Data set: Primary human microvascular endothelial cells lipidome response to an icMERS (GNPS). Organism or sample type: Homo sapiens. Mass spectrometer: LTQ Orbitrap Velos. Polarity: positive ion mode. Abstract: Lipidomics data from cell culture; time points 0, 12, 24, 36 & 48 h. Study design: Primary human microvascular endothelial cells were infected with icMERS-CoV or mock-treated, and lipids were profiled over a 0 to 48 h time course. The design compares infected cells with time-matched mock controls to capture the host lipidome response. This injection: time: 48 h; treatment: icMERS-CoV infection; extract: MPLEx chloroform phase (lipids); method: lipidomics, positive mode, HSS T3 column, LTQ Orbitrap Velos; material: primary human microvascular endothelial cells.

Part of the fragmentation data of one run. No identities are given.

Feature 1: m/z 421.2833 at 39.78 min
123.132 55
136.162 37
137.176 41
165.208 24
251.080 44
277.268 41
308.166 337
309.166 797
321.175 131
322.204 81
350.182 999
351.237 116
363.392 42
365.326 30
376.362 138
385.321 58
402.445 48
403.362 527
404.380 115

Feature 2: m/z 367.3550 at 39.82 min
95.085 892
97.101 925
99.080 401
109.101 999
111.080 233
111.116 936
121.101 432
123.117 887
135.117 329
137.132 702
149.132 372
151.148 385
163.147 279
165.163 283
197.059 265
237.091 308
255.101 293
311.163 475
322.310 536
339.230 305
349.216 915
349.345 874

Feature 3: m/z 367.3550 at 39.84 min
125.132 33
153.200 26
171.201 24
185.231 25
191.246 30
199.179 53
213.070 57
227.246 69
241.302 93
253.275 24
255.205 101
267.309 28
269.313 90
283.315 120
293.332 27
309.368 29
311.284 391
331.357 138
335.373 28
339.385 27
349.367 999
350.328 33

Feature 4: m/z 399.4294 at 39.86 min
129.123 77
149.136 37
199.146 161
201.245 38
203.204 37
231.200 743
241.223 37
255.206 307
259.223 42
273.272 244
287.335 48
299.149 999
300.324 53
311.343 86
338.410 47
339.388 421
340.737 49
343.384 94
353.437 122
369.401 138
381.385 473
382.332 115

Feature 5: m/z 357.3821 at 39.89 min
123.142 60
124.096 39
124.954 37
171.021 349
189.176 141
201.235 61
203.166 331
205.145 33
217.262 81
231.235 64
232.246 88
245.302 71
265.324 115
273.272 80
283.353 41
285.212 36
287.110 35
302.281 75
312.343 774
321.353 39
339.314 999
340.391 109

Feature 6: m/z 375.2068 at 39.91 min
109.089 39
123.105 52
135.149 24
137.081 23
149.155 21
151.149 21
163.204 17
165.190 31
175.188 14
189.157 35
193.204 18
207.178 38
231.251 20
249.267 13
263.142 33
293.349 33
301.318 16
302.295 20
319.178 999
320.235 76
357.343 158
358.403 43

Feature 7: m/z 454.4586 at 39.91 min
95.085 54
97.101 52
109.101 108
123.116 84
155.143 189
170.119 28
171.005 37
183.174 247
198.185 62
211.205 128
236.000 29
237.013 45
239.237 255
267.268 188
270.318 31
296.330 45
300.324 38
315.156 88
329.174 83
399.104 35
436.451 124
454.461 999

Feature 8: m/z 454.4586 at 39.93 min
155.152 48
183.227 69
231.254 25
239.257 122
267.213 82
305.180 31
315.250 54
325.354 24
329.193 101
340.253 24
341.303 26
367.446 26
380.388 30
391.436 31
394.420 63
398.382 42
399.159 51
408.316 43
419.398 49
422.463 58
436.430 508
437.367 999

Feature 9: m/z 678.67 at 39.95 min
184.022 25
312.306 999
321.332 42
339.996 65
353.420 20
367.315 20
510.277 21
538.206 31
552.211 20
566.361 31
591.607 21
594.436 17
608.189 25
619.500 26
622.335 70
623.403 39
633.679 20
642.760 19
643.637 28
660.544 135
661.490 278
662.557 46

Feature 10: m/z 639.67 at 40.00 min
312.886 63
313.717 55
314.389 541
353.258 103
491.454 74
507.619 79
509.613 69
515.385 46
527.320 112
565.016 93
565.626 57
579.675 180
581.787 71
582.458 50
583.448 999
584.506 120
594.711 86
604.637 54
609.611 63
621.589 414
622.591 217
630.975 68

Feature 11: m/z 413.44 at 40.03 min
171.114 54
203.229 84
217.076 83
231.250 54
245.251 123
269.316 47
275.255 45
287.334 157
301.239 273
313.253 85
324.328 78
325.255 98
329.298 105
339.359 62
353.417 148
357.266 405
358.251 54
367.330 157
368.407 54
394.407 70
395.442 999
396.421 386

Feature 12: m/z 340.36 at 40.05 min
95.126 8
97.126 16
111.137 5
124.096 5
168.095 6
181.184 6
194.245 6
256.222 8
270.274 17
276.157 9
282.294 8
284.331 222
285.307 11
295.370 8
296.343 37
298.269 7
322.307 104
323.308 88
325.134 10
340.358 999

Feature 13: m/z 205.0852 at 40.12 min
95.103 43
109.092 64
121.155 30
135.146 127
137.077 26
147.093 25
149.118 999
161.003 23
175.197 30
187.152 103
188.172 23

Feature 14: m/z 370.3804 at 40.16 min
298.329 15
300.336 163
310.354 17
314.241 54
328.272 16
340.309 20
342.400 76
352.412 999
353.314 46
355.176 76

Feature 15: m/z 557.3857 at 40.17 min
95.085 14
109.101 16
123.080 44
123.116 19
149.061 17
151.148 11
239.083 22
295.146 50
363.169 20
389.187 122
445.249 999
456.339 12
483.297 20
501.311 582

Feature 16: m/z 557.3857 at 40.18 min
139.183 13
292.213 113
293.256 16
436.782 16
441.360 10
445.296 100
474.449 12
475.485 46
483.543 24
484.519 28
499.414 34
501.321 999
502.285 13
511.479 16
512.571 10
513.471 13
522.467 17
527.431 16
539.308 205
540.493 281
548.830 40
549.524 22

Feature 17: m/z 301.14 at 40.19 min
94.863 10
96.896 11
97.081 8
98.135 8
105.942 9
114.153 9
133.833 10
140.143 16
157.127 10
174.954 10
240.232 31
266.174 9
270.096 9
282.314 39
283.205 11
283.317 13
301.140 999

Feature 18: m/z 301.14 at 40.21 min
109.090 73
114.022 120
132.116 100
145.091 155
161.127 135
163.129 214
171.148 119
205.229 108
213.150 132
222.219 99
227.204 134
239.225 138
241.148 297
242.082 119
243.137 149
245.119 837
252.933 88
259.238 156
265.265 172
274.033 69
283.317 999
284.316 178

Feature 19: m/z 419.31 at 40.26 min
85.112 198
113.149 56
123.055 37
127.110 526
141.120 84
149.025 357
167.184 22
181.139 39
261.143 113
273.698 26
275.102 999
279.198 39
289.051 81
293.148 247
307.210 50
321.180 210
361.388 20
363.298 80
373.364 18
383.458 24
401.378 249
402.297 24

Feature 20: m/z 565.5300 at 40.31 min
197.247 37
239.289 52
267.194 35
271.287 31
337.317 37
351.402 32
433.466 39
447.445 32
463.247 39
477.502 110
491.334 59
501.517 34
505.540 181
507.511 323
509.420 195
510.423 63
519.594 114
520.528 29
521.582 30
529.593 195
547.552 999
548.480 177

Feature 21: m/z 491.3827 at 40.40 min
123.138 43
165.197 34
177.187 24
251.054 21
319.329 24
321.338 24
349.401 24
375.447 24
377.713 22
379.337 37
391.336 50
417.464 48
431.471 110
433.448 193
434.754 26
435.423 85
445.418 61
455.484 117
463.482 36
473.413 999
474.451 23
483.025 21

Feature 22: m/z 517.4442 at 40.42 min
251.227 23
363.356 154
405.359 999
406.022 50
445.456 46
461.326 12
499.466 36
502.441 127

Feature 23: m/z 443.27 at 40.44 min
331.145 153
387.207 657
443.270 999

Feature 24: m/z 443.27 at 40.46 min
191.088 11
317.290 12
331.173 41
359.319 13
383.417 10
387.232 999
388.254 74
397.475 12
398.356 36
407.351 11
424.707 24
425.382 144
426.410 35

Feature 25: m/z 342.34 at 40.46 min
296.330 150
311.294 999
324.362 102

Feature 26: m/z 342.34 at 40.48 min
86.082 35
240.246 24
296.307 77
298.297 26
311.358 999
325.298 188

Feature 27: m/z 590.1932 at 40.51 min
227.181 74
251.237 62
407.426 57
429.514 63
459.381 60
475.390 54
477.497 62
487.519 57
503.471 74
529.578 126
530.472 177
531.502 385
532.550 229
533.489 71
534.372 85
545.609 143
553.615 160
554.605 85
555.469 196
571.516 865
572.551 905
573.491 999

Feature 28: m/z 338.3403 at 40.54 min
95.069 19
97.122 29
109.114 24
111.138 28
125.163 21
128.154 17
163.193 29
170.135 25
191.157 22
198.128 42
205.192 18
212.222 45
219.231 17
226.195 57
237.282 18
240.299 60
254.260 65
268.288 70
282.302 38
303.300 474
303.942 18
321.336 999

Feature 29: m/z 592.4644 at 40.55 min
104.107 999
124.999 35
184.073 208
592.470 543

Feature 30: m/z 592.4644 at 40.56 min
184.125 64
326.284 45
373.454 41
462.402 43
474.668 69
480.529 81
504.476 39
515.546 49
517.120 44
518.566 44
531.485 79
532.458 150
533.581 87
534.684 59
536.303 324
536.999 73
546.526 45
547.605 128
556.611 71
557.607 72
574.556 999
575.486 336

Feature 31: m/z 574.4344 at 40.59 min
268.901 74
420.457 74
461.457 162
462.381 77
475.271 72
487.463 215
500.460 85
503.056 72
511.435 82
515.377 76
516.599 147
517.418 223
518.300 664
518.986 78
528.341 80
529.348 79
537.587 80
538.552 172
539.458 191
555.649 238
556.524 999
557.421 484

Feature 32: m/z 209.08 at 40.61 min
121.151 32
123.136 40
149.064 999
151.068 28
167.062 509
181.213 11
191.076 987

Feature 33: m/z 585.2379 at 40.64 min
123.073 12
211.192 212
339.998 142
529.489 14
566.724 68
568.164 999

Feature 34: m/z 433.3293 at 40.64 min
83.110 19
85.106 473
99.121 210
127.114 708
141.102 755
149.039 87
167.102 14
273.742 24
275.104 849
289.104 999
293.135 185
307.165 233
349.219 13
363.383 13
375.403 11
376.322 12
377.434 19
415.339 65
416.392 11

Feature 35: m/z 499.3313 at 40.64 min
331.146 12
387.208 183
443.270 999
499.333 156

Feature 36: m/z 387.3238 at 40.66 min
149.155 12
173.075 113
175.209 11
177.140 14
187.126 20
201.130 999
217.246 46
219.122 104
233.203 15
243.146 81
269.252 11
331.134 194
331.779 11
352.347 42
359.378 10
369.339 57
370.403 94

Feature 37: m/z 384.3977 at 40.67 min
101.991 21
107.843 20
192.990 22
272.293 50
299.164 65
308.184 21
310.309 370
323.330 559
324.362 85
328.356 91
337.743 20
342.371 69
354.374 34
366.372 999

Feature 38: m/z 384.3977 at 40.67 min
272.331 25
299.248 12
310.367 29
328.393 31
366.411 999

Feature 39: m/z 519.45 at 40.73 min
251.224 13
252.234 17
363.449 37
364.327 108
365.304 137
391.342 15
405.322 117
406.327 659
407.313 999
413.393 35
445.511 12
446.449 22
447.399 59
463.410 31
473.486 16
476.447 13
483.450 21
501.457 216
502.463 17
503.453 41
504.426 176
519.456 826

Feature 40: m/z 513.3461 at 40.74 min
345.161 19
401.223 238
457.285 999
513.348 145

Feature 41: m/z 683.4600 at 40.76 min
123.041 57
146.981 72
217.785 38
219.037 57
283.256 54
311.966 44
314.341 492
321.706 51
362.002 42
366.103 42
370.403 999
393.257 37
500.443 514
624.433 515

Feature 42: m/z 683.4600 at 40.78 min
283.228 37
309.357 38
314.352 208
365.201 27
370.459 606
371.268 28
429.217 85
477.563 28
494.457 25
500.572 32
559.561 62
602.686 29
609.421 70
623.518 109
624.477 597
625.551 36
627.434 30
638.547 32
647.624 40
648.625 40
665.590 297
666.341 999

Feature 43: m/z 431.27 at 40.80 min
118.138 44
141.157 16
179.229 20
273.259 10
289.225 16
291.338 10
305.299 12
307.202 13
343.164 22
347.407 10
371.289 14
373.271 12
375.250 999
376.324 13
395.340 12
413.462 134
414.370 16

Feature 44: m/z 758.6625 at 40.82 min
184.044 627
207.932 119
281.128 85
355.144 90
395.390 86
429.183 108
503.199 109
573.703 208
602.525 77
616.861 114
617.648 999
646.612 145
664.701 66
671.577 138
695.742 80
699.663 124
700.715 112
715.773 80
723.636 133
740.707 436
741.641 201
749.385 66

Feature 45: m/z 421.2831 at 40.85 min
123.117 8
136.076 20
238.073 8
239.081 12
251.081 276
308.151 313
309.159 380
321.159 153
322.162 49
350.198 583
351.206 31
363.206 8
376.259 15
403.274 28
421.284 999

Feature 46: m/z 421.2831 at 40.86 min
109.130 30
123.159 33
136.075 59
137.177 38
151.171 39
165.172 34
251.069 34
295.015 31
308.177 323
309.211 939
310.186 25
321.182 179
322.207 142
350.246 999
351.239 165
375.341 32
376.329 112
402.393 26
403.410 548
404.368 64

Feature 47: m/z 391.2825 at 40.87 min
71.103 139
109.103 16
113.095 269
123.109 39
137.113 26
149.000 999
151.131 17
165.101 22
167.030 191
179.179 19
191.169 24
205.149 24
251.277 16
260.977 143
279.113 917
293.328 28
307.355 24
333.414 27
335.256 72
355.385 15
363.254 50
373.335 265

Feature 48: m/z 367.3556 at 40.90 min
97.117 37
123.115 40
125.137 36
139.057 31
165.196 36
171.220 34
185.143 41
199.162 40
205.245 30
213.178 68
227.219 93
241.207 109
255.290 138
269.277 98
283.205 182
297.291 110
309.343 63
311.179 232
325.286 51
335.402 35
349.295 999
350.200 74

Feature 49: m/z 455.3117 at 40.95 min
175.081 89
203.196 72
211.254 90
217.176 253
245.197 216
287.281 206
315.182 237
325.353 86
329.233 167
333.347 66
367.187 83
383.205 73
385.363 150
395.144 150
397.339 94
399.240 987
409.409 70
413.483 489
427.509 77
436.478 243
437.424 999
438.405 615

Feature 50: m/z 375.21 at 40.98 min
95.085 6
109.101 10
123.080 6
123.116 18
135.080 15
137.132 6
149.096 8
151.075 9
151.147 6
175.111 7
189.126 8
263.082 58
319.145 390
375.207 999

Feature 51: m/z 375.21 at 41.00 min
109.137 37
123.133 47
135.161 34
137.090 30
149.137 22
151.133 37
163.203 23
165.137 35
189.180 40
207.176 23
231.184 18
245.195 20
249.228 24
263.216 41
291.270 20
293.217 45
301.965 23
319.167 999
320.177 84
339.411 18
357.356 176
358.336 65

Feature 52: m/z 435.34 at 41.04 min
99.097 48
109.136 94
127.134 139
137.160 77
149.121 47
151.105 81
165.179 60
275.210 83
276.177 138
277.209 169
289.220 70
290.175 175
291.180 249
294.306 58
295.336 58
309.267 68
323.334 55
375.421 53
377.395 614
379.412 65
399.377 134
417.416 999

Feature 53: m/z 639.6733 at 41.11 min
326.404 172
327.223 46
340.248 41
353.426 74
369.290 39
435.374 39
527.461 79
539.161 39
563.024 46
565.596 56
576.646 48
579.512 57
580.462 47
581.569 101
582.654 141
583.479 999
584.434 230
603.668 35
604.682 37
607.506 39
621.702 216
622.642 120

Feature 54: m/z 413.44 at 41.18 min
129.146 68
203.138 78
231.136 85
245.177 189
255.210 104
269.251 70
283.211 179
287.249 134
301.146 368
309.283 76
312.749 221
329.321 74
343.290 101
353.407 196
357.291 238
358.687 70
366.423 612
367.401 316
368.375 90
378.361 97
395.369 999
396.383 504

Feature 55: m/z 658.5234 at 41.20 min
138.163 34
333.287 12
351.332 11
363.234 25
475.366 417
476.446 22
504.416 18
518.458 15
546.383 999
547.083 29
598.761 13
602.485 18
612.697 11
630.567 83
631.524 10
640.501 32
641.405 33
643.515 13

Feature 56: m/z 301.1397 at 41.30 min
97.893 58
149.005 42
175.111 51
217.118 74
220.772 46
240.231 144
282.315 172
283.321 53
301.140 999

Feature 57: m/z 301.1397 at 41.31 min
83.111 80
119.100 109
123.135 61
137.048 155
139.048 67
173.111 149
197.175 82
201.132 105
211.189 125
217.186 63
219.237 44
221.239 55
231.254 228
241.304 131
243.255 195
245.178 247
255.177 258
265.044 99
269.263 57
273.243 260
283.238 999
284.255 416

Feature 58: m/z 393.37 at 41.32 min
95.085 83
97.101 82
109.101 181
111.116 93
113.059 121
123.116 153
125.132 51
137.096 51
137.132 109
141.091 38
149.132 48
151.148 89
155.106 132
165.127 39
165.163 63
179.179 41
183.137 48
317.320 61
335.330 45
375.361 105
376.258 76
393.372 999

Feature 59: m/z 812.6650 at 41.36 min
184.073 89
207.998 56
319.145 60
326.341 993
341.304 11
375.207 999
431.270 905
487.332 274
605.546 17
627.532 25

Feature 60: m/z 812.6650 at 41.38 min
326.351 429
375.186 28
431.240 130
487.304 999
488.180 12
627.559 94

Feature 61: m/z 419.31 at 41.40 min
71.064 65
85.076 145
99.114 31
113.086 89
123.101 49
127.084 540
149.007 395
151.200 36
191.183 33
205.217 28
261.153 127
275.064 999
279.247 34
289.167 144
293.182 257
307.188 34
321.125 575
335.411 51
361.420 37
363.265 130
401.347 452
402.333 47

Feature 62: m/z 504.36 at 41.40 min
111.044 27
123.117 29
199.168 52
227.199 33
307.107 32
332.340 27
335.140 41
336.141 43
350.376 178
363.172 126
364.174 270
364.322 50
365.328 40
390.214 27
391.199 364
391.242 46
392.203 999
392.247 70
420.233 50
447.260 94
448.266 876
486.435 55

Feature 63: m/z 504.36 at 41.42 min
199.106 25
227.247 31
350.354 19
364.334 22
365.423 18
391.369 27
392.323 66
402.154 15
446.247 30
447.243 173
448.256 999
449.166 31
469.377 21
476.029 12
486.461 187
487.390 239
